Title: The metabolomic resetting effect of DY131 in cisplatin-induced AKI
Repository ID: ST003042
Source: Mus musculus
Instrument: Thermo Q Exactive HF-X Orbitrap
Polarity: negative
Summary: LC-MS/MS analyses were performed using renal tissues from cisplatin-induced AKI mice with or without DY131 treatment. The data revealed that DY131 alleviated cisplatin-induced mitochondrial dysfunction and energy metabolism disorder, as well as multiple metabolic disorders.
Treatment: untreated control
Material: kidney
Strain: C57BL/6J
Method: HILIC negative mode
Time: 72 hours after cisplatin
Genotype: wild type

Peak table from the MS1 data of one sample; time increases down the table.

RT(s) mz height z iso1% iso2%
429 196.985 9.7e4 - - -
429 300.085 8.5e4 - - -
429 359.193 5.3e4 - - -
429 359.051 3.7e4 - - -
429 247.970 2.2e4 - - -
429 158.081 2.2e4 - - -
429 346.056 2.0e4 - - -
430 116.070 1.5e5 - - -
430 176.055 9.7e4 - - -
430 231.098 6.6e4 - - -
430 455.096 4.4e4 - - -
430 214.996 3.9e4 - - -
430 336.023 3.5e4 - - -
430 96.008 3.2e4 - - -
430 188.055 2.3e4 - - -
431 229.046 1.2e5 - - -
431 187.108 8.2e4 - - -
431 616.070 3.4e4 - - -
432 351.056 1.5e5 - - -
432 490.014 6.3e4 - - -
432 321.049 3.9e4 - - -
432 211.996 3.0e4 - - -
432 218.006 2.1e4 - - -
432 282.252 1.9e4 - - -
432 333.058 1.7e4 - - -
433 299.136 8.4e4 - - -
433 91.029 2.3e4 - - -
433 275.125 1.7e4 - - -
434 189.051 1.2e5 - - -
434 259.129 6.2e4 - - -
434 242.006 2.3e4 - - -
434 264.108 2.0e4 - - -
434 382.550 1.8e4 - - -
434 837.091 1.5e4 - - -
435 418.041 1.1e5 2 34 -
435 350.016 3.9e4 - - -
435 799.161 3.5e4 - - -
435 145.049 3.3e4 - - -
435 268.086 2.8e4 - - -
435 410.563 2.8e4 - - -
